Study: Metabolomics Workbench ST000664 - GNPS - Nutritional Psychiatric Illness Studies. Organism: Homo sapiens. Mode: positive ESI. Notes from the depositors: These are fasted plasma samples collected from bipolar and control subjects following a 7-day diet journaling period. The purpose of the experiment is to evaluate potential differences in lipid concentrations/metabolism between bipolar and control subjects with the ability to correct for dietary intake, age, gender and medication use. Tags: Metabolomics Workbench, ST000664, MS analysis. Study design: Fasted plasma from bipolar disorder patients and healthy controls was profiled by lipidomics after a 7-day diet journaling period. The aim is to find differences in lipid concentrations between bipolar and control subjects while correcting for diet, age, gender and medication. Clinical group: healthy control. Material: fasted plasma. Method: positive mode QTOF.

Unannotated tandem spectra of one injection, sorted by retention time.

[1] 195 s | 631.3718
59.0626 <9>; 195.0361 <14>; 253.0704 <1>; 253.0891 <4>; 300.2683 <2>; 571.4003 <5>; 613.4874 <7>; 631.3794 <100>

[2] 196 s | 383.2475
309.2146 <4>; 323.2251 <100>; 341.2327 <17>; 383.2494 <16>

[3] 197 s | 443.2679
309.2097 <59>; 323.2259 <100>; 324.2320 <5>; 327.2198 <9>; 341.2363 <18>; 383.2467 <30>; 401.2545 <4>; 443.2681 <51>

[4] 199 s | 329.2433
57.0714 <2>; 62.0617 <7>; 98.9813 <1>; 109.1015 <1>; 195.0448 <1>; 268.2694 <1>; 311.3093 <1>; 312.2936 <11>; 329.2430 <100>

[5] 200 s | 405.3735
59.0635 <3>; 67.0541 <4>; 95.0851 <4>; 98.1029 <2>; 164.1503 <3>; 174.1313 <5>; 175.1478 <3>; 183.1273 <2>; 195.0366 <4>; 195.1682 <4>; 230.2007 <5>; 244.1877 <3>; 246.1977 <4>; 282.2783 <3>; 313.2647 <4>; 323.2228 <13>; 341.2320 <12>; 345.3096 <7>; 364.0709 <5>; 387.3582 <3>; 388.3026 <2>; 405.3779 <100>

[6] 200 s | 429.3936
59.0620 <27>; 97.1038 <14>; 111.1230 <11>; 123.1162 <13>; 165.0979 <25>; 195.0338 <25>; 245.2202 <18>; 281.2451 <49>; 295.2014 <22>; 309.2534 <34>; 327.2672 <14>; 329.0166 <33>; 347.1939 <15>; 371.0523 <100>; 376.3667 <20>; 388.2470 <21>; 394.3717 <67>; 411.3402 <16>; 411.3588 <11>; 411.3753 <11>; 412.3734 <16>; 429.3986 <46>

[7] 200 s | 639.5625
59.0626 <19>; 59.0737 <3>; 195.0378 <19>; 196.0401 <6>; 217.0155 <30>; 253.0915 <25>; 254.0901 <17>; 359.2141 <8>; 445.3664 <34>; 519.2387 <8>; 519.2628 <10>; 535.2865 <8>; 552.4042 <3>; 579.2797 <4>; 581.3849 <3>; 581.4751 <11>; 583.2420 <8>; 604.4990 <3>; 621.3771 <11>; 621.4405 <19>; 639.5560 <100>

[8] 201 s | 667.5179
309.2110 <20>; 323.2236 <48>; 327.2148 <2>; 327.2238 <2>; 341.2332 <12>; 365.2334 <1>; 383.2499 <8>; 473.3479 <3>; 607.4954 <31>; 625.5194 <4>; 667.5145 <100>

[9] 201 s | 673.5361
329.2409 <100>; 367.2805 <25>; 389.2619 <3>; 613.3896 <5>; 613.4430 <4>; 613.5079 <11>; 631.5114 <5>; 673.5269 <66>

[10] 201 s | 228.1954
55.0564 <17>; 67.0565 <23>; 69.0715 <6>; 79.0541 <7>; 81.0708 <17>; 83.0879 <10>; 93.0708 <5>; 95.0859 <33>; 97.0668 <5>; 105.0700 <5>; 109.1036 <18>; 119.0854 <8>; 123.1176 <6>; 133.0998 <11>; 135.1164 <5>; 147.1156 <10>; 151.1487 <7>; 175.1480 <49>; 193.1591 <33>; 210.1881 <10>; 211.1716 <31>; 228.1982 <100>

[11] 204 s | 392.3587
59.0632 <98>; 71.0860 <5>; 113.0628 <12>; 121.0298 <9>; 148.1361 <17>; 149.0225 <100>; 150.0260 <59>; 167.0366 <25>; 195.0442 <12>; 204.1904 <12>; 205.2120 <12>; 233.1935 <6>; 234.2061 <45>; 250.1949 <31>; 271.9336 <18>; 318.3353 <15>

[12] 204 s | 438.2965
113.0020 <20>; 133.0828 <5>; 169.0266 <89>; 239.1467 <26>; 253.2491 <3>; 403.3629 <7>; 421.2725 <100>; 421.3522 <12>; 438.2942 <19>

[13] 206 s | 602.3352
81.0225 <7>; 94.0240 <4>; 150.0870 <8>; 192.1350 <9>; 217.0172 <89>; 220.1695 <4>; 221.1741 <36>; 248.1680 <4>; 250.1795 <63>; 266.1768 <26>; 334.3171 <5>; 362.3001 <38>; 408.3056 <100>; 482.2069 <10>; 542.2307 <8>; 543.3536 <6>; 549.5114 <16>; 566.3376 <6>; 567.3474 <8>; 585.4614 <11>; 602.3391 <90>

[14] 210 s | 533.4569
59.0691 <1>; 195.0364 <2>; 265.2190 <1>; 279.2232 <2>; 293.2541 <4>; 307.1253 <3>; 329.2460 <1>; 385.3054 <3>; 417.3779 <1>; 419.3831 <2>; 421.3230 <2>; 473.4299 <2>; 490.3013 <3>; 497.3503 <4>; 497.4286 <6>; 515.3389 <1>; 515.3918 <2>; 515.4345 <3>; 515.4554 <2>; 516.3005 <1>; 516.3422 <4>; 533.4571 <100>

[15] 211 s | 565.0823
116.9680 <4>; 195.0355 <28>; 268.9499 <5>; 310.9911 <7>; 329.0082 <14>; 353.0453 <4>; 371.0540 <100>; 397.0570 <3>; 453.1242 <4>; 509.1898 <7>

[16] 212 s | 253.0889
59.0628 <44>; 88.9373 <3>; 116.9680 <69>; 134.9776 <6>; 195.0355 <100>; 253.0886 <12>

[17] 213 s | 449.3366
59.0629 <98>; 116.9739 <4>; 341.3061 <4>; 342.3055 <25>; 414.3296 <47>; 431.0395 <5>; 432.3482 <38>; 449.3344 <100>

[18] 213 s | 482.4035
89.0616 <3>; 133.0858 <15>; 177.1147 <9>; 283.1731 <65>; 323.2273 <5>; 429.3753 <4>; 447.3829 <7>; 465.3739 <12>; 465.4011 <5>; 482.4012 <100>

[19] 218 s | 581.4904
59.0623 <24>; 175.1449 <2>; 195.0398 <8>; 223.0273 <7>; 277.2242 <3>; 419.3753 <4>; 461.2816 <2>; 485.2701 <3>; 485.2958 <3>; 521.2604 <1>; 521.3007 <2>; 527.4671 <18>; 527.5027 <2>; 545.4898 <23>; 545.5200 <2>; 546.4826 <4>; 563.4587 <4>; 563.5052 <20>; 581.4862 <100>

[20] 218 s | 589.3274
59.0628 <14>; 195.0307 <2>; 201.0434 <7>; 323.2285 <1>; 395.0704 <10>; 395.2044 <1>; 403.3376 <1>; 457.2800 <2>; 485.0522 <2>; 485.2785 <1>; 529.2954 <2>; 551.3980 <1>; 589.3256 <100>

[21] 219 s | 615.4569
89.0620 <3>; 133.0865 <3>; 195.0387 <3>; 245.2249 <3>; 263.2358 <7>; 264.2419 <5>; 281.2493 <18>; 282.2509 <15>; 299.2578 <9>; 300.2618 <6>; 317.1796 <2>; 317.2666 <11>; 318.2701 <10>; 481.2113 <3>; 495.2238 <3>; 555.2506 <23>; 562.4843 <4>; 580.5015 <5>; 598.5198 <7>; 606.9401 <10>; 607.4496 <2>; 615.4534 <100>

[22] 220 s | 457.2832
323.2258 <100>; 341.2345 <18>; 396.9829 <5>; 397.2632 <12>; 457.2842 <83>

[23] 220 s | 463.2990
104.9904 <3>; 195.0383 <6>; 341.2464 <4>; 381.2970 <100>; 399.3527 <3>; 403.2810 <10>; 403.3430 <4>; 403.3704 <4>; 427.3484 <8>; 445.3602 <5>; 463.2987 <41>

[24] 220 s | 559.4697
81.0753 <1>; 109.0987 <1>; 133.1031 <1>; 147.1151 <2>; 151.1096 <1>; 200.0478 <1>; 201.0434 <13>; 275.2741 <1>; 319.2549 <2>; 359.2856 <1>; 365.3125 <1>; 365.3335 <2>; 373.3217 <1>; 417.3723 <2>; 443.3735 <3>; 447.3408 <1>; 461.3578 <1>; 475.3818 <2>; 523.4688 <1>; 541.4346 <1>; 541.4579 <6>; 559.4705 <100>

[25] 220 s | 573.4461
116.9681 <4>; 195.0368 <28>; 217.0153 <2>; 279.2308 <3>; 295.2304 <3>; 300.2874 <5>; 301.2152 <7>; 446.3958 <3>; 459.3543 <7>; 464.4201 <3>; 513.3242 <2>; 555.4368 <4>; 556.4399 <6>; 556.4614 <4>; 573.4516 <100>

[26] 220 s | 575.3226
217.0179 <100>; 381.2980 <9>; 558.4547 <8>; 575.3250 <32>

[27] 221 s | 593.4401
89.0597 <4>; 133.0875 <4>; 177.1079 <7>; 195.0309 <7>; 195.0408 <2>; 217.0112 <2>; 277.2187 <8>; 278.2180 <7>; 279.2293 <12>; 280.2390 <3>; 297.2349 <2>; 377.8347 <2>; 403.3720 <4>; 462.3739 <4>; 540.4390 <3>; 557.4516 <8>; 558.4557 <16>; 576.4514 <6>; 576.4802 <8>; 584.9248 <29>; 584.9676 <3>; 593.4416 <100>

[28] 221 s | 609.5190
59.0627 <23>; 195.0391 <9>; 251.1242 <9>; 279.2339 <11>; 280.2264 <18>; 415.2094 <100>; 433.4048 <30>; 498.4116 <6>; 505.2486 <3>; 537.8484 <13>; 549.2546 <9>; 556.4341 <13>; 574.4792 <23>; 591.5038 <7>; 592.4971 <16>; 609.5103 <82>

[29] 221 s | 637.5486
59.0629 <14>; 133.0867 <2>; 177.1085 <3>; 177.1176 <2>; 195.0322 <2>; 323.2225 <2>; 393.0941 <4>; 397.2458 <3>; 457.2774 <7>; 503.2662 <7>; 517.2455 <4>; 525.1780 <8>; 533.3345 <2>; 555.2462 <4>; 576.4098 <2>; 576.4362 <2>; 579.4286 <2>; 581.2119 <3>; 581.2382 <27>; 620.5214 <1>; 628.9506 <5>; 637.5455 <100>

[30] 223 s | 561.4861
151.1536 <1>; 177.1284 <1>; 241.1366 <1>; 301.2040 <1>; 307.2579 <2>; 321.2783 <1>; 323.2284 <1>; 389.3795 <1>; 397.2556 <2>; 397.2756 <1>; 413.3189 <1>; 431.3851 <3>; 433.3954 <3>; 463.3640 <1>; 463.3848 <3>; 477.3741 <1>; 525.4849 <2>; 526.4153 <6>; 543.4422 <2>; 543.4719 <11>; 543.5039 <1>; 561.4843 <100>
